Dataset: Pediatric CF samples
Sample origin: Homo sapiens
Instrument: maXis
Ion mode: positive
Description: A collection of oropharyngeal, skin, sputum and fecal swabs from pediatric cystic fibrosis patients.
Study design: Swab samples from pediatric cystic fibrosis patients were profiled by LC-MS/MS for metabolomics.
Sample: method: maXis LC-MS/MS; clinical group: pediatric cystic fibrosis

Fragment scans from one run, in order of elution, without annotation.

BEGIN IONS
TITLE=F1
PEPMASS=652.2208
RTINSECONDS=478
337.103 100
338.109 17
365.131 16
649.202 12
650.206 9
END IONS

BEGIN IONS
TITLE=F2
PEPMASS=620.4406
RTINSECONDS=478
82.076 10
149.058 17
163.075 44
311.254 23
325.190 9
325.266 9
337.098 13
617.396 11
618.415 20
620.438 100
END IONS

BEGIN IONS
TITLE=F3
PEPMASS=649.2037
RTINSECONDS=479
105.031 3
149.060 11
337.103 100
338.107 10
365.132 5
647.408 6
647.475 5
649.202 60
END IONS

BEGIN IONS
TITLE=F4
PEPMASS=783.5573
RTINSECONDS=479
184.070 34
185.067 5
337.092 5
338.202 5
355.281 100
356.284 15
451.263 22
452.259 5
493.310 4
781.514 11
END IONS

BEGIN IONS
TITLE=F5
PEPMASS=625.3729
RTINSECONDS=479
105.032 8
149.063 6
163.073 16
261.111 7
311.254 19
312.262 6
325.205 5
337.103 100
338.104 14
355.287 6
END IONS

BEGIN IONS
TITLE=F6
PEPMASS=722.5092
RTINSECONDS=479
184.076 13
337.108 12
355.282 100
356.279 31
365.136 53
366.129 10
543.449 10
578.526 9
719.407 14
722.504 80
END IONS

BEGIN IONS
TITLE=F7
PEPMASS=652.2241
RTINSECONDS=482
337.103 100
338.105 18
339.108 7
365.136 19
366.140 4
649.206 3
649.433 3
END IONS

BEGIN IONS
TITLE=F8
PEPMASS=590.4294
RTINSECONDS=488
131.082 13
147.121 9
164.924 14
183.109 9
277.152 11
293.176 9
337.106 18
409.343 98
410.358 31
590.429 100
END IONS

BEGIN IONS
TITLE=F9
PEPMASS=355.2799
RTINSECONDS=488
95.083 17
98.976 10
128.063 10
153.006 12
212.081 9
230.143 9
252.131 10
268.301 10
303.184 13
355.279 100
END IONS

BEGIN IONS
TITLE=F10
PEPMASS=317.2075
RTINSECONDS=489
77.039 12
105.033 83
106.042 19
149.057 100
150.060 16
151.151 8
159.004 9
161.098 8
265.169 8
271.119 10
END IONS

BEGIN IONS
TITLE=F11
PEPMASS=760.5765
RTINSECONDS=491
89.059 22
117.089 7
133.085 27
177.114 15
184.073 100
337.103 17
445.233 13
451.266 30
743.536 8
760.576 25
END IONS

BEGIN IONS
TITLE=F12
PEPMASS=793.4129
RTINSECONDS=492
184.069 10
337.104 15
365.135 37
366.139 10
369.305 8
451.265 100
452.273 20
453.270 5
479.271 5
605.538 6
END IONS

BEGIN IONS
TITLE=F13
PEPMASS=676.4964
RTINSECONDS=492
163.076 7
184.071 15
337.104 50
338.107 8
365.134 100
366.137 17
END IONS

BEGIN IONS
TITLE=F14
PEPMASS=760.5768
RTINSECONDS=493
133.085 27
164.919 19
184.072 100
185.076 17
337.097 28
365.136 17
445.234 21
451.263 28
743.541 17
760.578 23
END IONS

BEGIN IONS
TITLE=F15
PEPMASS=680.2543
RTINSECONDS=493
337.103 41
338.107 8
365.134 100
366.138 23
END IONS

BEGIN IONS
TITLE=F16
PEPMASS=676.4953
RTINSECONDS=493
184.071 6
289.249 3
337.102 44
338.102 7
365.134 100
366.139 13
END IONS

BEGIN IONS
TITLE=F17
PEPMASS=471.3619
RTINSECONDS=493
117.071 5
149.129 4
152.077 5
191.176 7
205.048 11
209.194 6
251.173 5
285.216 6
383.329 5
471.362 100
END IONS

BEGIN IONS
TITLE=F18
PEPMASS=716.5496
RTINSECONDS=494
87.046 19
89.058 35
133.085 100
177.110 40
184.071 32
197.228 15
239.145 14
285.278 22
337.105 28
716.540 27
END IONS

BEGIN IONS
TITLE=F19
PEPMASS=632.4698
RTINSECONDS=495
133.085 26
165.093 31
201.034 37
203.051 51
289.253 34
333.276 52
337.105 100
338.105 33
365.130 53
613.401 32
END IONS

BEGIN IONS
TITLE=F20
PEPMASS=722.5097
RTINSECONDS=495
133.085 16
184.074 12
289.251 9
337.104 61
337.272 10
365.137 13
407.176 9
719.431 17
720.466 12
722.509 100
END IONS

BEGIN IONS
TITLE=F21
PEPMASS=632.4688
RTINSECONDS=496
133.088 47
147.082 31
177.115 34
209.118 26
333.277 100
334.276 27
337.102 72
411.354 36
629.446 25
630.424 31
END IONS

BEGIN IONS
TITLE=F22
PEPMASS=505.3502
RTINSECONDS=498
113.058 4
127.033 4
135.120 4
164.918 4
207.138 4
228.181 4
251.124 5
502.380 28
503.376 13
505.345 100
END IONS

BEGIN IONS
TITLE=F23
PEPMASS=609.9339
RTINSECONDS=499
117.091 55
175.136 45
277.216 58
291.217 57
365.143 81
389.247 55
411.362 95
412.362 100
607.342 47
607.397 58
END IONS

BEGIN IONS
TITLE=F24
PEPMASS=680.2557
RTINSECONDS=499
337.103 51
338.111 7
365.135 100
366.137 25
367.140 4
613.407 5
677.474 9
678.483 5
END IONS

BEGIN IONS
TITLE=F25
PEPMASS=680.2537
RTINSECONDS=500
337.104 50
338.105 10
365.133 100
366.136 25
367.137 5
677.468 4
678.522 3
END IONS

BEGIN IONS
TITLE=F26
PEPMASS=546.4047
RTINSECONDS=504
121.063 6
133.087 7
165.091 8
209.111 5
211.143 5
233.072 4
289.260 7
337.102 55
338.105 13
546.404 100
END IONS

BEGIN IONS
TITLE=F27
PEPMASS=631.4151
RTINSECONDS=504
159.122 5
249.109 6
337.098 7
365.140 6
395.370 5
413.371 9
443.341 5
467.367 6
629.410 8
631.415 100
END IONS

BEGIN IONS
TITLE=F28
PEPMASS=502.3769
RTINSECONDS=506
81.071 2
121.066 5
219.103 2
231.157 2
245.138 2
271.147 3
467.308 2
485.319 3
499.309 2
502.378 100
END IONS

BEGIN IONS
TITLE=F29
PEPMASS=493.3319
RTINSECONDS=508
133.086 17
187.147 8
227.123 14
253.161 8
285.241 10
307.111 20
363.165 15
455.291 7
491.332 17
493.325 100
END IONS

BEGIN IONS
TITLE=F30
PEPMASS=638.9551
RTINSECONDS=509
117.089 17
175.140 12
233.172 18
325.198 42
337.101 100
338.105 13
365.139 14
411.353 15
421.246 10
637.425 13
END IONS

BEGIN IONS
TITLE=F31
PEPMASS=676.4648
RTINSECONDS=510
163.077 6
184.073 4
337.103 48
338.107 10
365.134 100
366.140 14
512.431 9
513.431 5
514.405 11
515.405 4
END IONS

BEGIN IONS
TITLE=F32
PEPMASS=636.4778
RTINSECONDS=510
117.088 22
175.130 27
233.174 17
325.197 50
337.101 100
365.138 18
633.435 19
633.479 16
634.383 17
634.464 22
END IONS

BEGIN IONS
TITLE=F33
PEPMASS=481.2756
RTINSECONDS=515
107.082 12
111.115 10
135.118 11
183.114 12
205.121 11
236.119 10
425.217 23
426.218 9
426.335 13
481.271 100
END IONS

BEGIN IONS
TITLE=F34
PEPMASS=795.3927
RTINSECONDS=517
337.101 98
338.106 12
365.133 17
479.261 22
481.275 100
482.278 34
601.306 10
792.568 7
793.514 13
793.573 9
END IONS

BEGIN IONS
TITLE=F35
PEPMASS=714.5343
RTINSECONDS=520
221.134 9
245.135 8
260.241 11
261.113 7
283.260 100
284.266 7
337.280 6
401.223 8
575.493 7
712.431 10
END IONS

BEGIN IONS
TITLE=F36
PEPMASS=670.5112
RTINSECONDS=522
149.058 10
177.111 6
195.103 7
283.261 100
284.262 23
325.195 7
337.106 13
360.219 6
365.133 7
667.398 7
END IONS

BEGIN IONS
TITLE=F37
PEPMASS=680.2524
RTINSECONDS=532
337.104 51
338.107 7
365.135 100
366.136 22
END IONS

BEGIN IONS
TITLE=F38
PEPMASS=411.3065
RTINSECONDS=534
95.050 10
144.094 10
145.104 15
147.120 10
159.120 12
164.070 10
183.082 9
223.150 10
323.277 11
411.306 100
END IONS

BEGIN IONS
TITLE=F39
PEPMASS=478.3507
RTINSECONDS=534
96.085 30
215.128 46
229.154 30
325.247 30
383.300 29
427.363 29
444.320 26
475.327 100
476.311 36
476.343 30
END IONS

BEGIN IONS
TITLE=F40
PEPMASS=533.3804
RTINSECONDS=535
195.098 9
213.147 6
219.059 42
220.064 6
227.127 10
335.217 10
491.356 6
493.332 13
531.323 67
533.376 100
END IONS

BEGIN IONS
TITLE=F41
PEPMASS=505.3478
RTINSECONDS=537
111.078 17
135.114 13
157.077 17
213.112 27
231.120 12
309.277 10
313.275 21
314.275 10
503.405 12
505.349 100
END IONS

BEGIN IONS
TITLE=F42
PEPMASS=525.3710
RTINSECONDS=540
135.084 8
139.084 8
185.014 10
221.044 9
223.130 8
293.208 9
337.112 10
487.377 8
523.346 19
525.376 100
END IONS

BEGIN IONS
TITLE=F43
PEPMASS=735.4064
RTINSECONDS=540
184.074 12
337.104 100
338.107 16
733.486 5
END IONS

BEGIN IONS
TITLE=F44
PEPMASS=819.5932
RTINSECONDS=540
337.101 3
421.291 100
422.295 14
423.301 11
817.511 4
END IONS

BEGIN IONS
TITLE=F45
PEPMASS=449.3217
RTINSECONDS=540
148.115 12
185.127 11
187.133 11
221.152 15
229.158 11
245.049 10
249.073 10
283.259 12
446.304 10
449.325 100
END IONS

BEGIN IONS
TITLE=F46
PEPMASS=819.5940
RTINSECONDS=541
184.074 4
277.209 4
337.105 6
421.290 100
422.294 29
423.303 17
423.380 4
424.307 4
439.334 5
817.545 5
END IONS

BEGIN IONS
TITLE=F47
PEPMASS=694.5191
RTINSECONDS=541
115.077 24
117.089 39
133.085 23
175.133 100
215.170 20
233.172 49
273.204 25
291.214 38
337.102 44
505.329 20
END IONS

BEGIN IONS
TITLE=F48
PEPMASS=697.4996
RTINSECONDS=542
115.073 46
117.091 99
157.123 56
175.133 96
233.175 82
244.162 65
337.106 100
349.258 58
447.291 81
695.458 48
END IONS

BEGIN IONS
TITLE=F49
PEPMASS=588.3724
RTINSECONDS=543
165.019 5
190.995 16
209.008 69
227.018 5
237.002 100
238.005 10
255.011 83
256.019 14
305.242 8
311.075 8
END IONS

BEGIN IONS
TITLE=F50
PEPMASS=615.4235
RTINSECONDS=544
173.095 12
285.025 12
317.173 62
321.238 14
337.103 100
427.352 17
428.352 32
545.352 18
613.427 35
615.417 99
END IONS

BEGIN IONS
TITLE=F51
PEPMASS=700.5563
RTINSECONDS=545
125.100 17
184.073 100
337.104 58
338.112 28
339.289 54
340.295 22
367.068 20
447.285 15
505.329 22
679.458 15
END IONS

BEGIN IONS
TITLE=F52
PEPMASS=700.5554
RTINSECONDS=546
117.091 25
133.082 15
184.073 93
185.077 13
221.141 13
337.103 100
339.286 25
367.066 13
563.373 27
698.466 15
END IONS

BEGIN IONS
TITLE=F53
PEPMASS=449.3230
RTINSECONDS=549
113.059 8
137.135 6
149.055 6
161.134 9
165.094 7
193.088 6
198.144 10
236.253 7
362.256 7
449.320 100
END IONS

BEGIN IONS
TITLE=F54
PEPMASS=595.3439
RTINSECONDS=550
109.105 3
199.130 6
233.078 3
257.024 4
365.337 6
465.203 5
539.279 21
540.289 4
593.403 5
595.343 100
END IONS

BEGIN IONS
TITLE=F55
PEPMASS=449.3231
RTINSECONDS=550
105.071 9
111.042 8
111.091 8
144.090 10
151.110 8
163.157 9
231.214 8
275.280 8
288.168 8
449.322 100
END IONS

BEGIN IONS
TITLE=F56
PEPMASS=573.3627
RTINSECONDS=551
171.027 14
203.181 10
211.022 22
227.088 9
239.019 25
257.029 100
258.029 10
337.103 18
365.134 10
571.354 9
END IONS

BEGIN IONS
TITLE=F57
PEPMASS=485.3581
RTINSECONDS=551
109.063 7
123.076 7
135.118 8
151.073 10
151.144 8
223.018 9
233.152 8
297.258 9
483.326 8
485.354 100
END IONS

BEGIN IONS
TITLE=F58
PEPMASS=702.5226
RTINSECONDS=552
184.072 40
337.104 100
338.106 21
339.287 25
365.131 15
540.458 53
541.465 24
542.437 49
543.439 13
702.513 24
END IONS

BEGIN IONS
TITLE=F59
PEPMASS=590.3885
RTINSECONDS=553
190.994 12
209.008 39
210.014 12
211.024 8
237.002 31
239.019 10
255.016 18
257.027 100
314.091 7
537.263 11
END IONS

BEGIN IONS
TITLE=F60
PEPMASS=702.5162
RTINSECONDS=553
175.133 9
184.072 29
337.102 100
338.106 29
339.287 16
540.459 73
541.465 16
542.437 64
543.448 16
702.514 9
END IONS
